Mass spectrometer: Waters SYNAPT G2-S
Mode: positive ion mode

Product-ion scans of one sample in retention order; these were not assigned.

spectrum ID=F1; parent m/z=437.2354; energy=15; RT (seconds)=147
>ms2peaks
437.2356 100.0
324.3927 0.7

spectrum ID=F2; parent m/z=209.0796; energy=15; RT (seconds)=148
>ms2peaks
132.9048 100.0
149.9079 92.8
167.9191 39.5
150.9057 39.0
160.9276 25.1
166.9649 18.5
109.0993 16.4
133.0295 16.4
150.9160 15.4
209.0793 12.3
79.0535 12.3
175.8936 11.3
129.9034 10.3
168.0791 9.7

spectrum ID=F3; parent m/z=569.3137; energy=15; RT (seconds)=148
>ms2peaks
569.3132 100.0
413.8608 1.9
440.0972 0.9
319.0523 0.9
491.2611 0.9
381.2234 0.7
525.2938 0.7
311.9046 0.6
481.0934 0.6
392.8973 0.5
548.9422 0.5
341.9139 0.5
415.8274 0.5

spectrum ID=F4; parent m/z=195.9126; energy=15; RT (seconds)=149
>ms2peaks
72.9368 100.0
156.9764 68.7
126.9129 64.5
138.9625 53.3
108.0801 51.1
136.9295 46.7
158.0406 44.4
109.9627 39.5
90.0467 37.8
113.9632 35.2
131.0846 33.3
136.0495 33.3
189.8257 33.3

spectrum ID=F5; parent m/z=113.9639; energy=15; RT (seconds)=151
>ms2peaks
87.9617 100.0
90.9777 36.7
60.0697 34.5
104.1271 26.7
102.8889 25.0
91.8606 23.3

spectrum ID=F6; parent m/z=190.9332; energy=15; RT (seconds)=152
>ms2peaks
107.0484 100.0
135.0419 51.6
137.1094 47.5
158.0732 33.8
132.9034 24.1
150.0636 20.0
108.9611 19.6
177.0493 16.9
102.9791 15.8
122.0662 15.8

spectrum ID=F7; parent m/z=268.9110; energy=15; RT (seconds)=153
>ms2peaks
186.9759 100.0
72.9362 95.6
189.0249 82.2
211.0551 82.2
150.9152 73.3
182.0088 68.9
123.0111 62.2
237.9968 57.8
234.9519 53.3
225.8896 51.1
245.1505 48.9
126.9794 48.5
180.9203 46.7
228.8878 46.7

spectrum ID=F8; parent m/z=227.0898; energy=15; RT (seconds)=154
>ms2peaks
132.9048 100.0
190.9325 40.6
149.9073 39.7
185.0533 37.3
167.9177 28.6
134.9060 19.3
68.0493 17.3
127.0361 16.1
151.0396 16.1
151.0774 14.9
166.9343 14.9
189.1094 14.3
156.8862 13.7
134.9410 12.4

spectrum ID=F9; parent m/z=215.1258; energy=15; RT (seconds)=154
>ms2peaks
132.9026 100.0
135.0950 87.8
118.9253 82.1
174.8976 68.3
103.9554 58.5
134.8937 58.3
215.1279 48.8
131.9478 48.0
132.0457 47.9
148.9362 46.3
135.9272 41.5
118.9204 36.1

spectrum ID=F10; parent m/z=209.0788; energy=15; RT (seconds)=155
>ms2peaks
132.9032 100.0
149.9053 86.0
141.9462 22.9
192.1908 22.4
170.8855 22.0
94.9496 21.0
136.0098 20.1
195.0436 20.1
138.9830 18.2
104.9602 18.0
71.8880 16.4
154.0719 16.4
106.9447 16.3
157.9769 15.0

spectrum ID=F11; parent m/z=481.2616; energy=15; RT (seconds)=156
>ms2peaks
481.2609 100.0

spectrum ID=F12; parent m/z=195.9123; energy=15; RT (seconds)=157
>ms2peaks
156.9629 100.0
97.9697 85.2
141.0685 77.1
152.0188 73.7
63.0081 60.0
89.9404 59.8
98.9690 57.1
113.9656 56.9
151.8663 54.3
139.8862 45.4
92.9688 44.8
115.9621 42.8
155.9744 40.0
194.0967 40.0

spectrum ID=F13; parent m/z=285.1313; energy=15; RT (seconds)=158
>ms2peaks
209.8744 100.0
227.8839 54.5
205.7928 36.1
210.8706 31.7
209.8822 31.6
285.1302 27.9
256.0918 27.2
270.0595 25.4
192.8663 24.7
250.9049 22.8
160.9957 22.8
250.8985 22.7
226.9342 20.7
204.8655 18.4

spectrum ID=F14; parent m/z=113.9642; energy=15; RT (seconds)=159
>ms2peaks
108.8906 100.0
66.9758 97.1
73.0043 91.2
83.0473 87.6
82.9278 73.5
78.0616 70.0
109.0304 67.6
97.9155 61.8
56.8961 58.3
68.9102 54.5
51.0123 52.9

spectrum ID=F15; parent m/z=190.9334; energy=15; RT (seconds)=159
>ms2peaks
135.0436 100.0
133.0643 66.1
132.9032 62.7
109.9626 35.6
139.0058 32.2
107.0464 27.1

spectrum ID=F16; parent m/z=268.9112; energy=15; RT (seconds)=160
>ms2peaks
132.9025 100.0
182.9305 46.0
209.9408 43.4
184.0267 38.2
210.8853 36.1
155.8607 35.5
249.2222 35.5
167.9362 34.2
205.8819 34.2
228.8944 34.2
264.8051 30.3
160.8826 29.0
123.9949 27.6
227.0959 26.3

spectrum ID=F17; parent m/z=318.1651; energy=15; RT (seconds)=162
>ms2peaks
298.8523 100.0
229.8608 71.7
250.8983 67.9
139.8889 56.3
245.0166 54.7
190.8837 52.8
210.8760 52.7
147.9956 49.0
228.8547 47.2
258.8425 47.2
155.9444 45.3
194.8877 41.5
163.9716 37.7
238.8877 37.7

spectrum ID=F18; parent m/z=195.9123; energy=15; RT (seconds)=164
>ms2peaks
150.0394 100.0
57.9829 98.0
96.9128 94.0
138.9650 88.0
161.8272 82.0
108.0505 78.0
82.0782 70.0
113.9652 62.0
72.9369 61.6
176.9007 60.0
178.7934 54.0
149.9081 52.0
87.9678 51.8
111.0715 50.0

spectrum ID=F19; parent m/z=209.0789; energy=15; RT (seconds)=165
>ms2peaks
149.9084 100.0
132.9045 73.6
167.9171 43.3
190.9354 43.1
193.2414 31.0
146.8928 29.2
150.9158 28.2
194.9126 26.9
190.9956 15.3
133.9053 13.4
168.9180 10.7
187.9184 9.3
128.9924 8.8
168.9319 8.8

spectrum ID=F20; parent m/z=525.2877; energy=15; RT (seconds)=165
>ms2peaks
525.2874 100.0
525.4827 0.5

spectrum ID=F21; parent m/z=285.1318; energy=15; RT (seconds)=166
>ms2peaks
209.8751 100.0
122.9726 30.6
182.8568 24.8
192.8701 24.3
209.8681 23.3
194.0023 22.1
124.9701 19.5
196.0172 19.5
140.9170 16.9
95.0838 16.3
278.9077 15.8
285.1313 15.8
227.8802 15.7
150.9872 14.8

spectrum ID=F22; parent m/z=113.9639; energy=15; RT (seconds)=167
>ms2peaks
51.0753 100.0
85.9968 54.9
58.9063 49.0
61.9319 49.0
76.0168 44.9
85.0066 44.4
94.9300 41.2
97.0653 38.5
93.0663 37.3
63.0506 31.4
88.9710 29.4
98.0825 29.4

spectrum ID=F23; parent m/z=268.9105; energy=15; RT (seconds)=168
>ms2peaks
96.9844 100.0
120.9767 82.5
180.9225 79.0
196.9181 64.9
132.9034 64.7
123.9541 47.4
147.8553 47.4
114.9711 43.8
182.9159 42.1
149.9072 40.4
208.9445 40.4
167.8761 38.6
179.2162 36.8
133.9334 35.1

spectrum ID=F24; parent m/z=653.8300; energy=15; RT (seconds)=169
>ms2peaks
432.9066 100.0
352.9893 93.2
407.6800 93.2
419.7570 77.3
417.8860 70.5
493.0373 63.6
522.7730 63.6
556.9283 63.6
120.0799 61.4
325.2143 61.4
532.7968 59.1
542.0151 59.1
522.3732 56.8
534.3293 54.5

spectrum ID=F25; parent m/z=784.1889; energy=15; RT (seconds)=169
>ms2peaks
762.3781 100.0
780.5863 95.5
504.6923 69.3
241.1320 55.7
777.1871 47.7
375.2235 40.9
624.7010 38.6
576.3693 37.5
779.8115 37.5
377.4025 35.2
241.0768 33.0
464.1568 30.7
420.2073 29.5
628.3870 29.5

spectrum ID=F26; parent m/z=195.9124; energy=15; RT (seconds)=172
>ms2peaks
138.9520 100.0
132.1126 91.2
138.9659 54.4
78.8766 51.5
117.0262 45.6
140.9298 45.6
168.8351 44.1
100.9371 42.7
72.9369 36.8
171.8898 36.8
105.0299 36.7
108.0550 36.5
153.0701 35.3
63.9815 35.0

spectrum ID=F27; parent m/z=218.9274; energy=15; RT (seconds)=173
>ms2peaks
143.0706 100.0
161.9382 94.3
216.0792 73.6
138.9666 58.5
104.9986 58.1
89.9408 56.6
84.9682 46.7
177.9460 45.3
217.0923 37.7
133.9539 35.8
165.0855 35.8
159.9807 33.7
116.0637 32.1
144.0382 30.2

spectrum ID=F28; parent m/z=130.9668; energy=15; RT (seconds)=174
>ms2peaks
81.7333 100.0
115.9645 70.7

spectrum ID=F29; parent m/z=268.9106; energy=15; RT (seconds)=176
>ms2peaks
128.9844 100.0
153.0011 89.1
151.9219 84.6
182.9335 80.2
195.0363 75.7
208.8858 73.5
227.9232 73.5
112.9702 71.3
210.8822 66.8
132.9016 57.9
197.7752 53.3
156.8872 51.2
157.0706 51.2
138.9843 46.8

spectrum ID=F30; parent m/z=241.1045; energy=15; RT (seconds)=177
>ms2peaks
132.9038 100.0
213.1001 62.3
223.0107 49.2
151.9190 39.4
190.9292 37.7
156.0226 34.4
119.0869 32.8
152.9088 31.2
160.8857 31.2
194.9752 31.2
241.1083 31.2
130.9015 29.5
55.9341 28.7
147.9813 24.6

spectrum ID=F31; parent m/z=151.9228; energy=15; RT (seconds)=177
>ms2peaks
72.9375 100.0
113.9630 90.5

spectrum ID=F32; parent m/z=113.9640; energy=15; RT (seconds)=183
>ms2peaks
55.9472 100.0
105.9660 44.9
94.9928 24.5
99.9176 22.5
109.1140 19.9
86.9948 19.4
92.8952 14.3

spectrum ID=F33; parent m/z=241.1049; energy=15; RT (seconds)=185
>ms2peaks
199.1146 100.0
151.9247 87.2
153.9786 84.6
190.9318 82.0
67.0541 69.2
179.0876 66.7
133.1591 56.4
165.0676 41.0
142.8799 38.5
231.0325 38.5
132.9046 35.9

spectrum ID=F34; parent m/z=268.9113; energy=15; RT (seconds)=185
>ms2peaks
155.8567 100.0
112.8991 40.3
198.0213 40.3
113.9656 37.7
182.9335 37.7
210.8886 33.8
190.8749 31.0
158.9984 29.9
265.8305 29.9
210.8728 28.6
211.8737 25.7
148.0120 24.7
162.0885 24.7
194.9087 24.7

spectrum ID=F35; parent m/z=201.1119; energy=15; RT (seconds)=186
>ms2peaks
120.0472 100.0
79.0558 65.3
69.0717 51.0
89.9404 48.9
175.0915 46.7
171.0398 44.9
162.0883 42.8
125.0620 40.8
97.9710 38.8
134.9193 38.8
72.9370 32.6
122.9667 30.6
151.9177 28.6

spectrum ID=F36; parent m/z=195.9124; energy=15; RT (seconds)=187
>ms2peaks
89.9420 100.0
72.9387 91.7
89.9390 67.1
120.9549 56.3
113.9651 36.3
191.8288 36.3
116.9267 36.0
156.9653 32.7
96.9604 30.9
178.2181 27.2
117.9320 25.4
72.9352 15.7

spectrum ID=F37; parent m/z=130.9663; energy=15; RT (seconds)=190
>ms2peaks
114.9617 100.0

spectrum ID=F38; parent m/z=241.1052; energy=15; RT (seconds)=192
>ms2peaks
188.1194 100.0
180.2290 67.6
146.1667 66.2
229.0003 66.2
227.9326 59.5
201.0839 54.1
195.1939 52.7
218.2677 52.7
150.9136 41.9
96.9598 40.6
149.9059 40.4
120.8914 39.2
159.0453 36.5
162.9355 36.5

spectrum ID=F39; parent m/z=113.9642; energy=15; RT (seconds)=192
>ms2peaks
105.9189 100.0
111.2466 75.0
59.5790 36.4

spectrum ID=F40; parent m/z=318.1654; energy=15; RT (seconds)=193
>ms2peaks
261.8365 100.0
196.8431 88.5
220.8318 82.7
280.0492 71.1
255.2860 67.3
212.8371 61.5
147.0931 50.0
175.9731 50.0
270.7449 50.0
257.8274 38.5
118.9489 37.8
218.8104 34.6
233.8428 32.7
209.8837 32.3

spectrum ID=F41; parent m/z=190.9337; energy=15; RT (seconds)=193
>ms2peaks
132.9040 100.0
107.0477 98.2
135.0432 69.6
178.0764 37.5
73.9448 33.9
117.9873 30.3

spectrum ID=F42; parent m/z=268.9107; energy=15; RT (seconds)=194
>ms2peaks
155.8616 100.0
150.8837 87.0
185.9134 82.6
133.9814 76.1
135.9274 60.9
206.1541 58.7
150.9126 56.5
175.9272 56.5
209.8742 56.5
130.9104 54.3
160.0085 54.3
173.0959 52.2
158.9731 50.0
212.8482 49.6

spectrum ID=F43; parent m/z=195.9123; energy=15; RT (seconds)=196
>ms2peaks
133.9126 100.0
154.9837 92.5
72.9347 82.1
113.9647 53.6
183.9305 53.6
138.9662 50.0

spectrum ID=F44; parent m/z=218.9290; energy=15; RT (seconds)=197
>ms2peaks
143.0716 100.0
169.9308 65.3
203.0878 65.3
142.0695 61.5
177.9224 61.5
149.0290 49.5
118.9198 47.7
179.0873 44.2
210.8790 44.2
119.0680 43.9
133.9156 43.8
88.9648 42.2
116.9717 40.3
138.9650 38.4

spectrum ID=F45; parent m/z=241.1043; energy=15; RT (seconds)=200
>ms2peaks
193.0780 100.0
119.8873 98.4
213.8312 96.8
171.0304 82.5
117.8417 71.4
197.9183 65.1
135.1038 58.7
141.8185 57.1
117.1417 55.6
106.8701 54.0
165.9512 54.0
111.9655 52.4
179.9424 52.4
132.9229 50.8

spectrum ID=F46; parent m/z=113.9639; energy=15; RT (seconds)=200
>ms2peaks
92.1632 100.0
90.9495 52.3
113.9644 20.2
92.1386 17.4

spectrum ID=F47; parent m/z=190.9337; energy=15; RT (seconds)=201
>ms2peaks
107.0483 100.0
132.9023 75.6
72.9350 65.9
152.9848 58.5
150.9131 56.1
132.8907 42.7
149.9059 32.9
109.9900 26.8
135.0463 23.2
152.0651 23.2
185.8373 19.5
70.0526 18.3

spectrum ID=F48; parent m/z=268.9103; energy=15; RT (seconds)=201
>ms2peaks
210.8806 100.0
139.9904 95.0
202.8870 65.0
182.9364 60.0
227.0761 56.7
132.9040 55.0
176.8674 55.0
55.9341 54.4
100.9535 46.7
200.8698 46.7
110.9859 45.0
151.1845 43.3
182.9984 43.3
184.0434 43.3

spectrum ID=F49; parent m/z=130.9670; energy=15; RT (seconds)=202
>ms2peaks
98.9620 100.0
100.9557 88.9
115.9628 83.3

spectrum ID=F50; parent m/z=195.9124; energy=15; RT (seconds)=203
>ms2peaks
123.8295 100.0
138.9611 78.9
159.9372 73.1
168.9465 69.2
89.9410 67.3
184.1178 67.3
103.9421 63.5
113.9632 63.0
113.9675 58.6
140.8960 57.7
83.0393 49.6
152.0031 46.1
133.1718 44.2
139.0445 44.2

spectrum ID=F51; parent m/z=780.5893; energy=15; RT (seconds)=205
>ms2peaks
606.2147 100.0
772.7253 65.7
646.5441 55.2
538.2983 44.8
297.0110 41.9
392.7427 40.0
659.6880 38.1
579.8595 36.2
338.7078 34.3
756.4510 33.3
464.8108 32.4
518.2432 32.4
689.9075 32.4
583.6163 30.5

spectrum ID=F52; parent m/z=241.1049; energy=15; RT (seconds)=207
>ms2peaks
241.1029 100.0
115.8624 48.0
104.9537 47.0
132.9032 45.0
158.0009 45.0
177.8903 44.0
155.1053 42.0
168.8020 42.0
191.8852 41.0
151.9180 35.0
133.9083 34.8
212.2523 34.0
204.9445 33.0
134.9025 32.0

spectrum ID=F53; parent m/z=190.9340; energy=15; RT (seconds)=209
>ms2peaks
132.9070 100.0
151.0877 56.9
107.0486 49.0
149.9054 49.0
84.9508 35.3
189.0705 31.4
135.0458 30.9
165.1133 29.3

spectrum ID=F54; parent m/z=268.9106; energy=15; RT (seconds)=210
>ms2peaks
69.0353 100.0
131.0729 74.1
130.0685 72.4
180.0863 68.9
156.8668 63.8
155.8609 58.6
210.8853 56.9
141.8863 55.2
114.9676 50.0
228.8975 46.6
187.9203 44.8
132.9071 39.6
137.0202 39.6
109.0820 37.9

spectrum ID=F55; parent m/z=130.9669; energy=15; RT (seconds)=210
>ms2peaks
77.0384 100.0
89.9396 100.0
104.0511 93.9
89.0390 84.2

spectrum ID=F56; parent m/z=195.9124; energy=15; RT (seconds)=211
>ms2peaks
172.8377 100.0
172.8192 66.7
154.0676 65.1
178.9062 58.7
98.1038 53.7
57.9493 45.5
168.9233 44.4
156.8940 42.8
149.0583 39.7
72.9385 36.5
116.0538 34.9
122.8805 34.9
156.9784 31.7
162.0509 31.7

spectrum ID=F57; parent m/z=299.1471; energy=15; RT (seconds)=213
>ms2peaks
215.8559 100.0
202.8682 78.8
154.9901 62.1
207.8810 47.0
230.8923 43.9
105.9960 42.4
226.9508 42.4
173.8732 40.9
195.9110 39.4
169.0157 37.9
113.9095 36.4
156.9776 36.4
281.1352 36.4
153.0504 34.8

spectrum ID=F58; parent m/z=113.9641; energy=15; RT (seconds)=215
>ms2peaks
79.0443 100.0
57.9184 71.4
96.9599 56.0
80.0675 54.3
99.9333 54.3
73.8994 48.0
99.9226 42.8

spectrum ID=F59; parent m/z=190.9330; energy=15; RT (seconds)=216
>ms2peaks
107.0497 100.0
134.0671 47.5
135.0434 42.4
151.9154 35.6
189.0676 35.6
126.9069 32.2
130.9078 30.4
151.0528 30.1
121.9358 25.4

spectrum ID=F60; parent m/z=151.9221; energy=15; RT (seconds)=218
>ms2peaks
72.9373 100.0
115.0508 83.3
113.9656 52.4
148.9115 52.4
